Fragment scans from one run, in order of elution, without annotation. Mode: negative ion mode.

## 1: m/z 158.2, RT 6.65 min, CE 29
96.9 1
112.9 1
114.8 1
127.0 1
127.9 1
128.9 1
138.9 1
140.0 1
158.0 100

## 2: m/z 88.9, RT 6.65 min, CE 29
58.9 1
88.8 100

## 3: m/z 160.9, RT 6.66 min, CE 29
72.8 23
82.8 8
88.7 14
96.8 10
100.8 100
112.9 15
115.0 19
115.9 10
116.8 99
130.1 15
130.8 53
132.9 64
143.0 16
161.0 20

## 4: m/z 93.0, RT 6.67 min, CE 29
73.0 1
73.9 1
89.9 1
92.8 100

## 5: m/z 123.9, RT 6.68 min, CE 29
61.7 100
79.6 90
91.7 4
103.8 4
104.8 13
124.0 41

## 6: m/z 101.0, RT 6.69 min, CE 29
72.9 1
81.8 3
100.8 100

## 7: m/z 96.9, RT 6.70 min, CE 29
52.7 2
96.7 100

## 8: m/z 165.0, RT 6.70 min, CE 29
73.8 16
74.8 23
100.8 12
101.8 100
102.8 22
105.8 7
120.8 34
131.8 17
132.9 19
135.9 16
137.0 72
146.9 26
148.8 40
165.0 22

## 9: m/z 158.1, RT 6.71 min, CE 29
96.9 1
112.9 2
114.0 1
114.9 1
139.0 1
141.0 1
158.1 100

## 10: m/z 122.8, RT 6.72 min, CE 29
59.8 8
77.7 3
92.9 1
93.9 2
103.7 5
104.8 10
122.8 100

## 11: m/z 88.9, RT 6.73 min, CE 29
87.9 11
88.7 100

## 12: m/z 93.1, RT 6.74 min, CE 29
60.9 1
92.7 100

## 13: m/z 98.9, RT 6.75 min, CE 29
54.6 3
98.6 100

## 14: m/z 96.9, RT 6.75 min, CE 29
52.6 3
96.8 100

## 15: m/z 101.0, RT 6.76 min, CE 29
72.8 1
74.9 1
81.8 2
100.7 100

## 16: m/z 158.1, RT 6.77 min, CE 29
96.9 1
110.9 1
112.9 2
113.9 1
139.0 2
140.9 1
158.1 100

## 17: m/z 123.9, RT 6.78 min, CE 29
61.8 100
78.7 5
79.6 62
103.7 3
104.6 8
123.8 32

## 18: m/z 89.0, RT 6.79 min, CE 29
88.0 13
88.8 100

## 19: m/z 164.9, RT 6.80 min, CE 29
73.8 26
74.8 20
100.8 11
101.9 100
117.9 11
120.0 11
120.8 20
132.9 16
135.9 28
136.9 73
145.7 10
147.0 22
148.7 40
164.9 17

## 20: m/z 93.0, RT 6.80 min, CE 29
59.9 1
60.8 3
73.8 2
92.7 100

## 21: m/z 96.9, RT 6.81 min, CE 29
52.8 3
96.7 100

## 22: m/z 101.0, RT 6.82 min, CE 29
70.9 1
74.9 1
81.8 3
100.8 100

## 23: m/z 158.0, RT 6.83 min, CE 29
112.9 2
139.0 1
158.1 100

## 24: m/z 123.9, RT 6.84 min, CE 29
61.7 100
79.6 89
104.0 5
104.9 12
123.8 29

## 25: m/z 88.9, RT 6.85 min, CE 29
87.7 9
88.8 100

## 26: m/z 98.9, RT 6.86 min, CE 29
54.8 3
98.7 100

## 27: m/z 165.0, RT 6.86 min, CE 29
73.8 19
74.8 20
100.8 11
101.9 100
102.8 23
119.8 11
121.0 40
133.0 19
134.0 9
136.0 38
136.9 92
146.9 32
148.8 49
165.1 30

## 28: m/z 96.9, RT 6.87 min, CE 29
52.7 3
96.7 100

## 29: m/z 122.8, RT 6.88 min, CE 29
59.7 3
77.8 9
93.8 4
103.8 3
104.9 4
122.9 100

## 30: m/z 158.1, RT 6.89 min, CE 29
112.8 2
113.9 1
139.1 1
140.0 1
158.1 100

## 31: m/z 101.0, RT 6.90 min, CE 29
72.8 1
81.8 3
100.8 100

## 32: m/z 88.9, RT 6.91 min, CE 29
88.2 35
88.9 100

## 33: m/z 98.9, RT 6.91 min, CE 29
54.7 5
98.8 100

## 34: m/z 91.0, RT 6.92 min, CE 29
89.1 2
90.8 100

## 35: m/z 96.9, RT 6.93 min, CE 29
52.7 3
96.6 100

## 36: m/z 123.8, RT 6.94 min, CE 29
61.7 100
79.2 27
79.8 58
104.9 10
123.8 36

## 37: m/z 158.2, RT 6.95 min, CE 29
112.9 2
138.9 2
140.0 1
158.0 100

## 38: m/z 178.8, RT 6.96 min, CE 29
88.8 5
118.9 8
134.8 100
143.0 6
160.9 21

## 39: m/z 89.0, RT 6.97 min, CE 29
88.0 11
88.8 100

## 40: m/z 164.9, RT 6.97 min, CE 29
73.9 22
74.7 20
101.2 23
101.8 100
102.8 15
120.9 30
132.1 16
132.8 12
136.1 30
136.9 76
145.9 14
146.9 30
149.0 34
165.1 29

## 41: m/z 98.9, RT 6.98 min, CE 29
54.7 4
98.8 100

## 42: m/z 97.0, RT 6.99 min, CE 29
52.7 3
96.7 100

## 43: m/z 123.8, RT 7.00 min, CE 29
61.7 100
79.2 33
79.9 57
103.8 3
105.0 13
123.9 40

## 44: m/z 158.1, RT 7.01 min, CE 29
112.9 1
128.8 1
130.0 1
138.9 2
158.1 100

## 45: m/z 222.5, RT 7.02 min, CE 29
137.0 3
141.9 5
160.9 8
176.0 4
178.1 13
178.9 100
182.9 5
192.9 4
199.9 8
204.8 36
206.1 4
208.8 46
220.4 5
222.9 39

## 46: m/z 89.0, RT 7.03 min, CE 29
88.0 14
88.7 100

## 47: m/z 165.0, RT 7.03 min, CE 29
73.7 23
75.0 15
101.8 79
102.8 24
118.0 15
120.1 11
120.8 27
133.0 9
136.0 19
136.9 100
147.0 19
148.9 56
150.0 9
164.9 25

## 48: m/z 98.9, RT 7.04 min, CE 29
54.6 5
98.7 100

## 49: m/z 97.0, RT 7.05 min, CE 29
52.7 2
96.7 100

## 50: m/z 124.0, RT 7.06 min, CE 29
61.7 100
79.6 83
104.8 12
105.8 3
123.8 42

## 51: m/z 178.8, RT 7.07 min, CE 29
88.8 5
118.9 5
130.9 4
134.7 100
142.8 7
160.9 23
178.9 4

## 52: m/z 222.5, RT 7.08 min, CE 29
144.1 5
178.7 100
199.9 7
200.7 3
205.0 14
208.9 23
211.0 4
213.0 5
222.9 20

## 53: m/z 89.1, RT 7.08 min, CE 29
87.9 10
88.7 100

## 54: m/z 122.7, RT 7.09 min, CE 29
59.7 4
77.8 7
78.6 2
91.0 2
94.8 2
102.9 3
103.9 2
104.8 8
122.8 100

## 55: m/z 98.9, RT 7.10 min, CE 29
54.7 3
98.8 100

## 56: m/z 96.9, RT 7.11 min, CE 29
52.5 3
96.7 100

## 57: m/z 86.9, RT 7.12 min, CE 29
85.7 12
86.7 100

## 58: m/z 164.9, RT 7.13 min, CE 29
73.9 18
74.8 8
86.7 7
100.8 13
101.9 100
102.8 12
120.7 20
132.9 10
135.9 23
136.9 76
146.8 14
148.8 38
149.9 8
165.0 15

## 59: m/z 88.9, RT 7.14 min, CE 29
73.0 1
88.8 100

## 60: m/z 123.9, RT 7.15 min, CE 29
61.6 100
79.6 74
104.9 9
123.8 37

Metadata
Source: Nicotiana tabacum
Sample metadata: material: leaf; method: LC-MS negative ion mode, Thermo LTQ; strain: White Burley
Project: M-CMV infected Nicotiana tabacum
